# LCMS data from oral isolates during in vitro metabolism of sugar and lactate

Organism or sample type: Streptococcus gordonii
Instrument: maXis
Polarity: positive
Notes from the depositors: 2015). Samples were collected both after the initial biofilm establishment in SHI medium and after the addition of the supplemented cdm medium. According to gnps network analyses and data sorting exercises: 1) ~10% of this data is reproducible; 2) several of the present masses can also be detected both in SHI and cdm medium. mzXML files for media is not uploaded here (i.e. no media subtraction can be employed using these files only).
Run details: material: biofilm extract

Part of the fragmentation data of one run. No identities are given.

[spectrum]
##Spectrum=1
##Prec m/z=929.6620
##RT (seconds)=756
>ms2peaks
[399.192, 1000]
[172.115, 612]
[173.117, 258]
[400.191, 171]
[401.186, 108]
[116.050, 105]
[616.166, 102]
[209.082, 81]
[575.355, 81]
[927.772, 80]
[438.293, 78]
[135.001, 74]
[554.465, 74]
[912.637, 74]

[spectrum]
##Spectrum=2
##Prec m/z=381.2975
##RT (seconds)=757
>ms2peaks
[381.296, 1000]
[175.958, 67]
[174.108, 60]
[122.094, 58]
[173.083, 54]
[105.071, 53]
[95.084, 52]
[309.229, 52]
[170.992, 51]
[252.884, 51]
[173.012, 50]
[130.996, 48]
[181.054, 48]
[341.189, 48]

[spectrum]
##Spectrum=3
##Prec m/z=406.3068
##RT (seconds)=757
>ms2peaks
[184.073, 1000]
[264.270, 969]
[406.309, 809]
[265.275, 249]
[398.336, 187]
[185.075, 179]
[266.198, 158]
[307.230, 156]
[368.392, 152]
[196.115, 138]
[372.756, 138]
[398.842, 134]
[250.176, 132]
[399.845, 130]

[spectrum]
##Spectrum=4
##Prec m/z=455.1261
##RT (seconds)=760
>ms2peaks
[415.186, 1000]
[116.054, 244]
[172.119, 236]
[417.185, 167]
[416.193, 151]
[452.323, 116]
[455.125, 116]
[453.524, 108]
[446.329, 87]
[415.121, 86]
[361.008, 85]
[452.514, 84]
[352.104, 83]
[417.393, 79]

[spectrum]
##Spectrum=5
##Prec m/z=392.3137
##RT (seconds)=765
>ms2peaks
[392.313, 1000]
[184.074, 87]
[172.116, 61]
[380.760, 57]
[157.103, 47]
[238.259, 47]
[133.102, 46]
[377.339, 45]
[204.084, 43]
[371.264, 43]
[372.771, 43]
[192.141, 42]
[352.281, 42]
[149.018, 38]

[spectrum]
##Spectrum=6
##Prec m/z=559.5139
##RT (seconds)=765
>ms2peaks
[559.516, 1000]
[538.678, 300]
[271.248, 124]
[264.266, 109]
[539.340, 106]
[169.066, 104]
[218.927, 104]
[542.433, 104]
[163.144, 102]
[489.283, 102]
[281.291, 97]
[290.016, 97]
[354.893, 97]
[531.265, 95]

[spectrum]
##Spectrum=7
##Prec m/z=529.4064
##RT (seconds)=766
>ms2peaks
[529.406, 1000]
[149.059, 291]
[150.125, 176]
[147.119, 165]
[262.954, 162]
[273.074, 149]
[316.831, 149]
[146.926, 144]
[122.975, 142]
[380.251, 142]
[107.052, 140]
[149.137, 135]
[197.103, 135]
[491.422, 133]

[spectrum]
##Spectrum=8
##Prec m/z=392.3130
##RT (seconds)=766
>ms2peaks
[392.313, 1000]
[184.073, 214]
[372.264, 205]
[264.266, 183]
[371.266, 183]
[310.308, 170]
[390.332, 166]
[332.296, 143]
[385.829, 137]
[371.781, 126]
[386.349, 124]
[149.030, 115]
[98.985, 112]
[380.278, 110]

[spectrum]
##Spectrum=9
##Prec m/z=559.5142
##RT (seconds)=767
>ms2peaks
[559.515, 1000]
[286.950, 181]
[556.501, 174]
[538.689, 151]
[150.129, 127]
[271.248, 127]
[157.103, 124]
[226.959, 124]
[260.228, 122]
[557.364, 122]
[193.122, 118]
[380.278, 118]
[223.153, 117]
[557.451, 113]

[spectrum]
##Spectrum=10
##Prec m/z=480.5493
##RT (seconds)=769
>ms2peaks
[480.548, 1000]
[478.437, 321]
[439.123, 206]
[441.132, 206]
[477.339, 199]
[478.331, 168]
[478.224, 148]
[184.080, 144]
[383.331, 144]
[244.243, 142]
[123.114, 130]
[162.139, 130]
[460.318, 130]
[463.361, 128]

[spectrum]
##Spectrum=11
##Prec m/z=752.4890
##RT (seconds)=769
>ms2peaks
[752.491, 1000]
[184.073, 373]
[749.572, 310]
[570.545, 301]
[164.007, 216]
[750.491, 177]
[613.562, 172]
[244.978, 157]
[150.128, 151]
[673.839, 148]
[185.076, 146]
[748.652, 146]
[612.560, 140]
[749.474, 140]

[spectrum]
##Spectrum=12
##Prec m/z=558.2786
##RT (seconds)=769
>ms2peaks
[558.278, 1000]
[556.482, 458]
[556.524, 414]
[392.389, 379]
[515.419, 370]
[285.226, 304]
[235.029, 269]
[336.921, 269]
[187.151, 264]
[311.294, 264]
[391.782, 260]
[492.972, 260]
[370.194, 251]
[519.428, 242]

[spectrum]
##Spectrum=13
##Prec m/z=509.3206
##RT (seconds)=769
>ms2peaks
[506.476, 1000]
[509.325, 991]
[184.073, 893]
[467.203, 768]
[466.201, 759]
[468.999, 723]
[506.573, 607]
[196.126, 598]
[471.303, 598]
[503.915, 563]
[492.449, 527]
[470.137, 518]
[271.327, 509]
[284.293, 509]

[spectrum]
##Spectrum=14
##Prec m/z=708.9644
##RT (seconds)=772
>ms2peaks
[184.074, 1000]
[708.965, 929]
[356.352, 603]
[185.078, 460]
[705.583, 348]
[706.585, 257]
[350.307, 161]
[339.325, 118]
[186.078, 108]
[379.339, 89]
[378.326, 88]
[353.297, 78]
[706.076, 77]
[147.083, 72]

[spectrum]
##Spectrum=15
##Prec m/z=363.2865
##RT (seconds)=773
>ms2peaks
[363.286, 1000]
[158.965, 239]
[184.071, 226]
[264.260, 210]
[323.294, 201]
[342.776, 165]
[227.968, 142]
[357.300, 129]
[297.184, 126]
[293.957, 124]
[167.993, 117]
[361.322, 117]
[320.283, 113]
[226.947, 111]

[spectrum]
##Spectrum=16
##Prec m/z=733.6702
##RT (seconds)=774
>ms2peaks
[378.333, 1000]
[378.298, 963]
[184.072, 449]
[379.339, 293]
[731.602, 156]
[380.309, 118]
[379.302, 115]
[730.483, 55]
[175.962, 51]
[708.483, 51]
[378.840, 50]
[542.498, 50]
[339.288, 44]
[435.344, 44]

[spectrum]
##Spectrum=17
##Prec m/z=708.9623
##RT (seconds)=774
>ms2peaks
[184.073, 1000]
[705.571, 636]
[708.963, 609]
[185.078, 540]
[186.078, 312]
[706.587, 284]
[378.300, 96]
[706.434, 96]
[357.358, 88]
[683.087, 85]
[352.049, 84]
[355.144, 84]
[398.341, 84]
[356.356, 83]

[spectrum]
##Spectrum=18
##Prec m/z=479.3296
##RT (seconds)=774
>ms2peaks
[479.330, 1000]
[477.335, 435]
[477.387, 222]
[439.136, 214]
[476.330, 202]
[476.421, 196]
[165.066, 133]
[214.996, 129]
[441.150, 127]
[122.008, 120]
[224.144, 114]
[203.145, 112]
[256.299, 110]
[192.114, 106]

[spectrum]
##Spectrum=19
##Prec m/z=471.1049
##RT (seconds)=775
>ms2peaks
[471.104, 1000]
[172.115, 343]
[116.054, 219]
[468.454, 79]
[125.136, 77]
[469.461, 68]
[268.028, 63]
[173.116, 62]
[200.954, 62]
[128.142, 57]
[286.030, 56]
[469.378, 52]
[468.342, 50]
[117.062, 49]

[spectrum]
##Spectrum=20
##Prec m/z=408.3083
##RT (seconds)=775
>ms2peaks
[408.308, 1000]
[184.073, 558]
[264.270, 293]
[398.339, 100]
[265.270, 79]
[121.106, 69]
[185.088, 67]
[187.148, 63]
[337.279, 58]
[244.162, 57]
[399.341, 57]
[398.849, 56]
[166.058, 55]
[123.121, 54]

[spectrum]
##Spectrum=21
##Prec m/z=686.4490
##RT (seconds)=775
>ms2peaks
[686.451, 1000]
[184.073, 273]
[195.003, 182]
[200.947, 140]
[317.204, 124]
[684.454, 102]
[135.105, 89]
[630.522, 89]
[315.188, 87]
[463.374, 82]
[645.492, 82]
[378.341, 80]
[683.571, 80]
[620.607, 76]

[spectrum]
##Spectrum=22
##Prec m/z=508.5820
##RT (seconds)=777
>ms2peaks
[508.587, 1000]
[172.118, 241]
[506.481, 227]
[167.997, 177]
[505.454, 177]
[470.186, 159]
[257.226, 140]
[128.146, 129]
[379.112, 124]
[182.107, 122]
[167.973, 113]
[183.180, 113]
[405.363, 113]
[349.114, 108]

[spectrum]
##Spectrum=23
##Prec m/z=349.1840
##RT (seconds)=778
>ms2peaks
[349.187, 1000]
[184.075, 392]
[264.272, 245]
[168.084, 114]
[167.996, 112]
[117.073, 105]
[347.209, 105]
[265.267, 101]
[318.204, 98]
[347.277, 96]
[164.149, 94]
[215.069, 90]
[304.985, 85]
[225.170, 81]

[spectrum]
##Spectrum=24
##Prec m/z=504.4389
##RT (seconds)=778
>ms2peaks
[504.446, 1000]
[502.442, 202]
[501.327, 123]
[502.354, 115]
[463.366, 104]
[151.077, 100]
[372.265, 98]
[133.102, 91]
[447.353, 91]
[502.828, 85]
[95.087, 84]
[411.796, 84]
[244.975, 76]
[454.770, 76]

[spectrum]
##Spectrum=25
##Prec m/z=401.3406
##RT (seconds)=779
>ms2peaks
[401.343, 1000]
[149.127, 190]
[184.071, 188]
[109.100, 172]
[175.113, 160]
[371.251, 120]
[108.079, 108]
[238.173, 108]
[335.271, 107]
[157.095, 104]
[253.197, 104]
[107.087, 102]
[145.108, 102]
[399.293, 102]

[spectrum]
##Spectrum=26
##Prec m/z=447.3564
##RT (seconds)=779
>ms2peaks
[447.357, 1000]
[167.992, 387]
[158.960, 118]
[149.134, 116]
[445.447, 96]
[176.067, 87]
[124.019, 68]
[161.049, 66]
[172.121, 62]
[445.368, 62]
[169.133, 62]
[381.292, 61]
[164.073, 60]
[445.303, 59]

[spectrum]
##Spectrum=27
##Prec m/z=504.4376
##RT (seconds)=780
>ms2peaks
[504.440, 1000]
[150.129, 164]
[437.235, 126]
[461.385, 126]
[502.436, 125]
[465.303, 110]
[270.979, 108]
[461.330, 108]
[219.207, 102]
[501.332, 98]
[450.357, 96]
[336.263, 95]
[172.116, 92]
[282.293, 90]

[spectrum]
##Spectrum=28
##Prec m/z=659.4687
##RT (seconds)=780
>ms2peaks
[659.470, 1000]
[656.619, 164]
[657.406, 157]
[344.787, 121]
[295.166, 113]
[375.230, 113]
[620.908, 111]
[657.509, 111]
[167.105, 108]
[354.346, 103]
[657.082, 102]
[191.141, 100]
[210.110, 98]
[150.126, 97]

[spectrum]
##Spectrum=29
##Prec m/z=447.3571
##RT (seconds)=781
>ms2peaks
[167.994, 1000]
[447.356, 352]
[119.091, 140]
[168.993, 128]
[445.344, 115]
[445.311, 89]
[244.990, 77]
[263.237, 74]
[384.329, 73]
[169.992, 70]
[124.034, 69]
[150.128, 69]
[168.061, 69]
[413.298, 69]

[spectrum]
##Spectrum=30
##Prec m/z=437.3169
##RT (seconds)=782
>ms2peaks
[437.315, 1000]
[435.322, 474]
[435.356, 318]
[268.264, 304]
[215.142, 188]
[399.282, 178]
[435.391, 134]
[177.168, 132]
[161.092, 130]
[166.075, 128]
[230.254, 124]
[434.351, 124]
[159.120, 122]
[182.115, 118]

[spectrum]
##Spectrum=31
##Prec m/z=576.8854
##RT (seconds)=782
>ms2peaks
[576.886, 1000]
[574.534, 87]
[150.129, 80]
[574.403, 69]
[490.161, 66]
[219.139, 59]
[390.019, 58]
[291.196, 56]
[411.163, 54]
[537.422, 54]
[183.216, 51]
[269.220, 51]
[233.123, 50]
[531.453, 49]

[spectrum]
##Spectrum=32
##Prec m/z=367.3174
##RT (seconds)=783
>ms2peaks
[367.316, 1000]
[365.130, 451]
[329.240, 375]
[365.283, 236]
[336.289, 208]
[95.082, 139]
[207.095, 128]
[324.367, 124]
[169.986, 115]
[365.092, 115]
[327.233, 113]
[184.079, 111]
[227.055, 108]
[341.234, 104]

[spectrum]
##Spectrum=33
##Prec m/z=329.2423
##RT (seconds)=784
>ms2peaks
[329.243, 1000]
[286.281, 186]
[285.281, 107]
[327.236, 104]
[187.072, 97]
[303.284, 94]
[257.273, 84]
[304.296, 84]
[109.102, 82]
[326.334, 79]
[188.138, 71]
[268.267, 71]
[327.345, 71]
[150.132, 69]

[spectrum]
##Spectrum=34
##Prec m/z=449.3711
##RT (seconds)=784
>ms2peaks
[167.993, 1000]
[449.370, 577]
[447.352, 384]
[263.237, 155]
[168.998, 144]
[446.323, 120]
[410.309, 114]
[315.009, 101]
[137.132, 98]
[135.015, 97]
[142.089, 97]
[157.103, 92]
[245.228, 90]
[407.283, 90]

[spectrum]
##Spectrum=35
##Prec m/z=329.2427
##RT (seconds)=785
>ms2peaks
[329.241, 1000]
[286.277, 162]
[327.347, 153]
[169.196, 151]
[261.123, 140]
[217.108, 129]
[304.296, 129]
[258.184, 122]
[264.269, 122]
[244.150, 118]
[284.115, 111]
[285.284, 107]
[283.123, 103]
[108.092, 100]

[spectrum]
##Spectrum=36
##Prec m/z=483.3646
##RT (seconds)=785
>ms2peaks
[483.366, 1000]
[480.547, 153]
[481.546, 120]
[481.360, 88]
[481.453, 78]
[226.219, 71]
[480.456, 71]
[228.109, 51]
[480.347, 51]
[481.249, 51]
[132.066, 49]
[175.034, 48]
[457.319, 46]
[481.008, 45]

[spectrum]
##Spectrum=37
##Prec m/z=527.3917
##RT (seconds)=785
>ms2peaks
[525.451, 1000]
[527.393, 874]
[150.126, 424]
[485.378, 334]
[339.119, 303]
[461.329, 292]
[525.315, 260]
[486.374, 250]
[282.060, 200]
[525.526, 195]
[524.388, 174]
[431.358, 171]
[481.462, 171]
[489.410, 171]

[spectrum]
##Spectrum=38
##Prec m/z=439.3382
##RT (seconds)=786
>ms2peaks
[439.338, 1000]
[437.314, 406]
[436.389, 142]
[421.359, 103]
[379.305, 87]
[215.136, 80]
[128.017, 76]
[135.119, 74]
[175.147, 72]
[147.081, 70]
[437.393, 70]
[315.218, 69]
[142.087, 68]
[437.439, 68]

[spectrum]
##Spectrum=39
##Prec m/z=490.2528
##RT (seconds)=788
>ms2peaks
[490.251, 1000]
[361.105, 372]
[150.129, 242]
[488.337, 194]
[488.413, 176]
[112.118, 169]
[487.426, 167]
[449.332, 155]
[448.363, 146]
[469.344, 144]
[196.116, 139]
[312.320, 139]
[200.955, 135]
[446.350, 135]

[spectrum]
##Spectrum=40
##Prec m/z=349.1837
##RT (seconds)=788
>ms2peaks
[349.184, 1000]
[347.252, 165]
[184.070, 125]
[205.189, 115]
[125.005, 95]
[347.306, 92]
[248.928, 85]
[347.153, 80]
[279.089, 76]
[222.220, 75]
[347.093, 75]
[264.273, 71]
[347.338, 71]
[262.987, 68]

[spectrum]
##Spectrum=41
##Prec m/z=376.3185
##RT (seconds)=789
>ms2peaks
[376.318, 1000]
[374.335, 118]
[167.994, 62]
[331.166, 43]
[211.156, 36]
[116.981, 35]
[124.074, 31]
[172.121, 31]
[335.311, 31]
[143.082, 29]
[374.452, 29]
[158.964, 27]
[322.249, 27]
[221.032, 26]

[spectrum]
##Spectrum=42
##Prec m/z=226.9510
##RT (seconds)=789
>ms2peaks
[225.140, 1000]
[225.204, 985]
[182.083, 884]
[98.964, 826]
[211.115, 811]
[184.986, 797]
[184.208, 753]
[187.126, 753]
[224.141, 739]
[156.139, 710]
[198.124, 521]
[223.004, 521]
[159.970, 478]
[116.972, 377]

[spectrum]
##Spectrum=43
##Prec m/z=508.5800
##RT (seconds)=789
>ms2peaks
[508.580, 1000]
[506.466, 164]
[506.412, 138]
[441.332, 77]
[188.102, 74]
[465.317, 73]
[505.440, 72]
[226.965, 64]
[469.347, 64]
[184.892, 59]
[499.355, 59]
[304.959, 56]
[483.277, 55]
[203.184, 53]

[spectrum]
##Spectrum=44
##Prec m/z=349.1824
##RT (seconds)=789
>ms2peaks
[349.184, 1000]
[347.311, 114]
[184.070, 81]
[272.945, 73]
[265.267, 70]
[170.984, 67]
[211.095, 63]
[264.272, 62]
[149.139, 61]
[287.959, 58]
[347.134, 56]
[111.115, 54]
[247.207, 53]
[247.241, 53]

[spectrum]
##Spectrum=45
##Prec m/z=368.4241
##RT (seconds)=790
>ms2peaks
[368.425, 1000]
[124.996, 74]
[216.926, 74]
[197.220, 73]
[283.287, 71]
[183.213, 69]
[329.234, 69]
[366.290, 66]
[184.887, 65]
[173.114, 64]
[302.961, 64]
[169.087, 63]
[327.220, 63]
[256.266, 61]

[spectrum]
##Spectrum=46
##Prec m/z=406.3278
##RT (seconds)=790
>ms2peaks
[184.074, 1000]
[406.331, 407]
[264.270, 337]
[364.915, 166]
[260.138, 145]
[202.988, 139]
[337.270, 139]
[159.110, 133]
[404.299, 131]
[398.351, 127]
[246.906, 123]
[134.998, 121]
[91.054, 115]
[231.212, 114]

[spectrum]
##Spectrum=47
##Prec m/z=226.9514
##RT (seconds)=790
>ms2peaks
[158.963, 1000]
[97.102, 651]
[184.207, 651]
[156.069, 557]
[115.971, 547]
[184.102, 510]
[208.168, 462]
[98.102, 453]
[212.131, 434]
[126.968, 415]
[225.137, 396]
[211.115, 377]
[140.995, 359]
[145.956, 227]

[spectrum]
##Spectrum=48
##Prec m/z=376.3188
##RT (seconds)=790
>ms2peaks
[376.318, 1000]
[167.993, 153]
[193.086, 153]
[309.215, 139]
[374.341, 133]
[172.111, 130]
[122.074, 113]
[226.956, 108]
[333.161, 108]
[205.012, 106]
[169.986, 102]
[173.120, 102]
[146.061, 100]
[331.293, 100]

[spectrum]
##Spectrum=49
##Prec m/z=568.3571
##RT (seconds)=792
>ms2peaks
[568.359, 1000]
[466.313, 286]
[527.413, 275]
[566.563, 259]
[566.478, 236]
[150.130, 220]
[173.078, 206]
[525.421, 204]
[565.556, 201]
[566.416, 197]
[548.395, 183]
[211.107, 165]
[298.351, 160]
[430.913, 156]

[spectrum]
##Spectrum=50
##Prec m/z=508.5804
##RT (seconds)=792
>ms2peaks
[508.579, 1000]
[492.557, 89]
[247.871, 76]
[506.469, 76]
[466.337, 66]
[284.286, 61]
[499.791, 60]
[173.138, 56]
[381.336, 56]
[270.315, 53]
[337.176, 53]
[312.031, 52]
[467.334, 52]
[338.350, 50]

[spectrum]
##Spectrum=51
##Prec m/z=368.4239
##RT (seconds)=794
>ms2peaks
[368.424, 1000]
[366.135, 217]
[352.356, 152]
[325.212, 111]
[111.050, 91]
[328.200, 89]
[366.289, 88]
[184.072, 86]
[341.191, 76]
[169.989, 73]
[353.332, 69]
[285.953, 68]
[95.893, 66]
[299.184, 66]

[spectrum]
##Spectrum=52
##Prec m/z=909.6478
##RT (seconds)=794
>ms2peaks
[909.645, 1000]
[393.294, 306]
[777.538, 276]
[907.628, 235]
[226.952, 232]
[779.616, 213]
[905.581, 203]
[543.480, 200]
[466.551, 176]
[907.669, 171]
[347.156, 169]
[835.666, 164]
[906.702, 164]
[287.952, 159]

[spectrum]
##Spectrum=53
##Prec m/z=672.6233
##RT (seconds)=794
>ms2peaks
[184.073, 1000]
[672.631, 523]
[150.128, 179]
[669.423, 179]
[669.931, 163]
[670.612, 149]
[173.078, 148]
[629.452, 147]
[338.337, 125]
[135.005, 123]
[670.507, 98]
[608.878, 96]
[641.418, 92]
[669.733, 87]

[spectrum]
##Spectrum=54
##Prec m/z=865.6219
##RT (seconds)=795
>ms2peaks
[495.299, 1000]
[865.617, 798]
[494.567, 653]
[393.297, 612]
[496.302, 487]
[495.563, 273]
[150.126, 229]
[497.304, 221]
[394.301, 179]
[413.266, 140]
[864.062, 140]
[477.329, 135]
[863.639, 134]
[493.322, 132]

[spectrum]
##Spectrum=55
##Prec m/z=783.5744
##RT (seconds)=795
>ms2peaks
[393.298, 1000]
[413.265, 395]
[394.301, 227]
[414.269, 127]
[301.141, 45]
[395.304, 37]
[281.173, 29]
[302.144, 15]
[415.273, 13]

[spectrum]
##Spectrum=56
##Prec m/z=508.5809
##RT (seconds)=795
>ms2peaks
[508.578, 1000]
[506.472, 162]
[270.319, 96]
[135.006, 78]
[393.300, 78]
[256.296, 74]
[253.261, 71]
[150.135, 63]
[136.111, 55]
[222.137, 54]
[136.011, 53]
[443.307, 51]
[484.849, 51]
[122.096, 51]

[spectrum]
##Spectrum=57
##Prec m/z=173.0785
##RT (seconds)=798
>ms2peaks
[173.078, 1000]
[159.093, 158]
[160.099, 147]
[134.097, 110]
[130.066, 94]

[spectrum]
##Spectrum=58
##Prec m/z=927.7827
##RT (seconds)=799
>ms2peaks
[475.387, 1000]
[476.388, 538]
[471.245, 143]
[477.391, 137]
[479.351, 104]
[261.129, 62]
[473.239, 47]
[475.313, 45]
[904.778, 35]
[477.207, 34]
[217.109, 34]
[482.365, 33]
[622.378, 33]
[270.975, 32]

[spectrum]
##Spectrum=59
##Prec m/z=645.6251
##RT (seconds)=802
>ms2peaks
[334.309, 1000]
[335.313, 656]
[150.127, 551]
[643.989, 203]
[312.329, 196]
[642.594, 174]
[264.153, 169]
[363.200, 167]
[242.148, 155]
[281.157, 150]
[367.293, 150]
[134.999, 146]
[280.240, 143]
[453.323, 141]

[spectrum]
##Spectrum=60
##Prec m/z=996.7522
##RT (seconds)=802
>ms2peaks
[685.432, 1000]
[686.434, 307]
[687.433, 140]
[337.108, 122]
[996.744, 103]
[560.501, 91]
[457.306, 65]
[993.617, 59]
[688.455, 56]
[508.312, 52]
[725.566, 52]
[460.341, 51]
[742.542, 50]
[778.619, 50]
